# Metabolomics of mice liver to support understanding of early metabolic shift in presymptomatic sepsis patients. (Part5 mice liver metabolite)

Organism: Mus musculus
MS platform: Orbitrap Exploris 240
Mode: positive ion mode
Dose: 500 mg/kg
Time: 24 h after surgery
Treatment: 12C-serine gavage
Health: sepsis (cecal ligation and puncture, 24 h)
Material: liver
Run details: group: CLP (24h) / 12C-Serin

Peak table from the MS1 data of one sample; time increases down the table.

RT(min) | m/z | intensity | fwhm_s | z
10.17 | 183.174 | 9.1e4 | 44 | -
10.17 | 183.138 | 8.1e4 | 13 | -
10.17 | 129.048 | 8.0e4 | 9 | -
10.18 | 281.247 | 1.5e5 | 59 | -
10.19 | 299.258 | 7.8e5 | 11 | 1
10.19 | 313.274 | 4.7e5 | 12 | 1
10.19 | 512.795 | 7.6e4 | 30 | -
10.20 | 609.881 | 9.6e4 | 17 | -
10.20 | 380.337 | 8.7e4 | 14 | -
10.22 | 321.240 | 1.4e5 | 12 | -
10.22 | 387.322 | 9.5e4 | 3 | -
10.22 | 86.060 | 8.9e4 | 157 | -
10.22 | 586.453 | 8.9e4 | 3 | -
10.22 | 127.075 | 7.6e4 | 34 | -
10.23 | 244.191 | 7.7e4 | 21 | -
10.24 | 320.316 | 1.7e5 | 5 | -
10.24 | 303.289 | 1.5e5 | 5 | -
10.24 | 542.426 | 9.6e4 | 3 | -
10.24 | 587.868 | 8.4e4 | 20 | -
10.24 | 631.393 | 8.3e4 | 25 | -
10.25 | 261.242 | 5.3e5 | 5 | -
10.25 | 498.400 | 1.0e5 | 3 | -
10.26 | 568.340 | 1.9e5 | 5 | -
10.26 | 113.096 | 7.7e4 | 25 | -
10.26 | 154.123 | 7.7e4 | 9 | -
10.27 | 385.154 | 4.1e5 | 4 | -
10.27 | 326.269 | 1.8e5 | 8 | -
10.27 | 137.096 | 9.5e4 | 159 | -
10.27 | 410.347 | 8.3e4 | 3 | -
10.27 | 109.065 | 8.0e4 | 29 | -
10.27 | 187.133 | 7.8e4 | 11 | -
10.27 | 454.374 | 7.4e4 | 3 | -
10.28 | 363.172 | 7.6e5 | 4 | 1
10.28 | 394.214 | 1.3e5 | 4 | -
10.28 | 265.253 | 9.5e4 | 24 | -
10.28 | 517.779 | 8.0e4 | 19 | -
10.28 | 254.248 | 8.0e4 | 4 | -
10.29 | 194.115 | 4.8e5 | 6 | -
10.29 | 283.263 | 4.0e5 | 105 | 1
10.29 | 305.269 | 1.7e5 | 4 | -
10.29 | 311.295 | 1.5e5 | 9 | -
10.29 | 352.246 | 1.2e5 | 3 | -
10.29 | 281.209 | 8.1e4 | 5 | -
10.30 | 527.403 | 1.8e5 | 18 | -
10.30 | 325.235 | 1.8e5 | 5 | -
10.30 | 135.080 | 9.2e4 | 6 | -
10.30 | 193.143 | 8.1e4 | 4 | -
10.30 | 278.247 | 7.8e4 | 4 | -
10.31 | 225.185 | 7.6e4 | 7 | -
10.34 | 544.341 | 1.7e5 | 5 | -
10.34 | 399.271 | 1.0e5 | 6 | -
10.34 | 527.904 | 1.0e5 | 13 | -
10.34 | 313.310 | 8.0e4 | 15 | -
10.34 | 546.400 | 7.4e4 | 3 | -
10.35 | 370.295 | 2.8e5 | 10 | -
10.36 | 458.348 | 9.3e4 | 7 | -
10.36 | 804.490 | 9.0e4 | 6 | -
10.36 | 502.374 | 8.8e4 | 6 | -
10.37 | 127.112 | 1.4e5 | 14 | -
10.37 | 513.322 | 1.1e5 | 5 | -
10.38 | 414.321 | 1.7e5 | 7 | -
10.38 | 213.185 | 9.0e4 | 20 | -
10.38 | 600.698 | 8.2e4 | 33 | -
10.39 | 520.340 | 4.8e5 | 5 | 1
10.39 | 143.107 | 7.7e4 | 7 | -
10.39 | 135.117 | 7.7e4 | 38 | -
10.39 | 337.272 | 7.4e4 | 24 | -
10.40 | 570.356 | 1.9e5 | 3 | -
10.41 | 463.342 | 9.0e4 | 5 | -
10.42 | 485.811 | 7.0e5 | 3 | -
10.42 | 503.822 | 3.4e5 | 3 | -
10.42 | 294.920 | 2.8e5 | 3 | -
10.42 | 471.796 | 1.8e5 | 3 | -
10.42 | 543.842 | 9.5e4 | 7 | -
10.42 | 99.080 | 8.9e4 | 16 | -
10.42 | 193.143 | 8.8e4 | 5 | -
10.44 | 471.236 | 4.9e5 | 5 | 1
10.44 | 449.254 | 2.6e5 | 5 | -
10.44 | 487.210 | 2.1e5 | 4 | -
10.44 | 347.316 | 1.4e5 | 5 | -
10.44 | 441.330 | 1.3e5 | 3 | -
10.45 | 364.342 | 4.7e5 | 5 | 1
10.45 | 444.299 | 2.8e5 | 5 | -
10.45 | 70.065 | 7.8e4 | 71 | -
10.45 | 469.329 | 7.5e4 | 8 | -
10.46 | 619.528 | 7.5e4 | 13 | -
10.47 | 371.101 | 4.4e5 | 5 | 1
10.47 | 403.127 | 1.0e5 | 4 | -
10.48 | 297.279 | 9.2e4 | 30 | -
10.49 | 505.892 | 9.4e4 | 10 | -
10.49 | 502.839 | 9.1e4 | 8 | -
10.49 | 397.304 | 8.6e4 | 3 | -
10.50 | 733.550 | 9.5e4 | 3 | -
10.51 | 228.232 | 3.9e5 | 7 | -
10.52 | 139.075 | 8.5e4 | 16 | -
10.52 | 196.126 | 8.0e4 | 6 | -
10.52 | 565.855 | 7.9e4 | 16 | -
10.52 | 144.983 | 7.7e4 | 13 | -
10.53 | 688.521 | 3.2e5 | 5 | -
10.53 | 314.269 | 1.7e5 | 4 | -
10.53 | 505.390 | 1.4e5 | 21 | -
10.55 | 427.378 | 8.4e4 | 46 | -
10.56 | 72.044 | 9.0e4 | 93 | -
10.57 | 193.159 | 7.5e4 | 6 | -
10.57 | 163.075 | 7.4e4 | 7 | -
10.58 | 488.325 | 7.3e5 | 5 | 1
10.58 | 600.468 | 5.6e5 | 6 | -
10.58 | 408.368 | 5.4e5 | 5 | 1
10.58 | 515.262 | 3.2e5 | 5 | -
10.58 | 493.281 | 2.5e5 | 5 | -
10.58 | 391.342 | 1.2e5 | 4 | -
10.58 | 531.237 | 1.1e5 | 3 | -
10.58 | 327.078 | 8.5e4 | 40 | -
10.58 | 237.185 | 8.0e4 | 11 | -
10.58 | 85.101 | 7.6e4 | 17 | -
10.59 | 556.442 | 6.0e5 | 11 | 1
10.59 | 250.086 | 3.1e5 | 5 | -
10.60 | 379.238 | 4.6e5 | 5 | 1
10.60 | 362.212 | 2.0e5 | 4 | -
10.60 | 384.193 | 1.3e5 | 4 | -
10.60 | 119.086 | 8.0e4 | 10 | -
10.60 | 624.236 | 7.6e4 | 9 | -
10.61 | 241.216 | 2.0e5 | 7 | -
10.61 | 463.343 | 1.0e5 | 5 | -
10.61 | 243.195 | 9.4e4 | 97 | -
10.61 | 572.453 | 9.1e4 | 3 | -
10.61 | 535.335 | 8.5e4 | 41 | -
10.61 | 518.813 | 7.4e4 | 12 | -
10.62 | 512.416 | 7.1e5 | 5 | -
10.62 | 546.355 | 5.0e5 | 4 | 1
10.62 | 173.117 | 2.3e5 | 8 | -
10.62 | 135.080 | 1.3e5 | 9 | -
10.62 | 649.303 | 1.0e5 | 26 | -
10.62 | 441.330 | 9.6e4 | 4 | -
10.62 | 758.569 | 9.3e4 | 8 | -
10.62 | 457.400 | 8.6e4 | 4 | -
10.62 | 804.490 | 7.4e4 | 7 | -
10.63 | 172.133 | 8.8e5 | 7 | 1
10.63 | 194.115 | 6.8e5 | 5 | -
10.63 | 188.128 | 2.8e5 | 5 | -
10.63 | 320.279 | 1.3e5 | 3 | -
10.63 | 189.112 | 1.3e5 | 7 | -
10.63 | 121.101 | 9.3e4 | 60 | -
10.63 | 211.206 | 9.2e4 | 3 | -
10.63 | 142.123 | 8.2e4 | 19 | -
10.63 | 97.101 | 7.9e4 | 22 | -
10.64 | 285.242 | 1.0e6 | 4 | 1
10.64 | 341.209 | 2.3e5 | 4 | -
10.64 | 352.246 | 1.6e5 | 5 | -
10.64 | 469.393 | 1.4e5 | 18 | -
10.64 | 281.912 | 9.4e4 | 7 | -
10.64 | 187.133 | 8.9e4 | 17 | -
10.65 | 361.306 | 1.2e5 | 3 | -
10.67 | 848.518 | 9.9e4 | 7 | -
10.67 | 99.080 | 8.5e4 | 72 | -
10.67 | 109.065 | 8.4e4 | 85 | -
10.67 | 114.066 | 7.6e4 | 8 | -
10.68 | 749.464 | 1.5e5 | 6 | 2
10.68 | 319.284 | 8.5e4 | 24 | -
10.68 | 244.191 | 8.1e4 | 63 | -
10.69 | 149.961 | 5.7e5 | 3 | -
10.69 | 181.987 | 4.2e5 | 5 | -
10.69 | 368.425 | 3.1e5 | 74 | -
10.69 | 481.818 | 2.4e5 | 5 | -
10.69 | 776.573 | 1.6e5 | 16 | -
10.69 | 152.969 | 1.2e5 | 7 | -
10.69 | 136.990 | 1.1e5 | 19 | -
10.69 | 350.947 | 8.3e4 | 82 | -
10.69 | 257.248 | 7.6e4 | 25 | -
10.70 | 532.351 | 7.5e5 | 5 | 1
10.70 | 732.547 | 2.3e5 | 5 | 1
10.70 | 727.450 | 1.8e5 | 6 | 2
10.70 | 279.232 | 1.6e5 | 16 | -
10.70 | 457.350 | 1.2e5 | 3 | -
10.70 | 631.393 | 8.8e4 | 17 | -
10.70 | 760.463 | 7.6e4 | 11 | -
10.70 | 472.780 | 7.5e4 | 7 | -
10.71 | 452.395 | 6.6e5 | 5 | 1
10.71 | 261.221 | 1.7e5 | 5 | -
10.71 | 559.289 | 1.2e5 | 4 | -
10.71 | 127.112 | 7.6e4 | 5 | -
10.72 | 401.338 | 1.9e5 | 5 | -
10.72 | 689.524 | 1.3e5 | 5 | -
10.72 | 483.377 | 1.0e5 | 17 | -
10.72 | 441.298 | 9.1e4 | 58 | -
10.72 | 129.055 | 8.6e4 | 89 | -
10.72 | 135.117 | 7.5e4 | 8 | -
10.73 | 705.437 | 2.9e5 | 6 | 2
10.73 | 139.075 | 7.4e4 | 13 | -
10.74 | 644.494 | 4.0e5 | 6 | 1
10.76 | 683.424 | 3.5e5 | 6 | 2
10.77 | 601.471 | 1.9e5 | 5 | -
10.79 | 661.411 | 4.6e5 | 6 | 2
10.80 | 369.428 | 1.1e5 | 57 | -
10.80 | 479.371 | 8.2e4 | 9 | -
10.81 | 504.389 | 1.3e5 | 22 | -
10.82 | 639.398 | 6.2e5 | 6 | 2
10.82 | 496.421 | 6.1e5 | 5 | 1
10.82 | 576.378 | 2.8e5 | 5 | -
10.82 | 529.383 | 8.6e4 | 3 | -
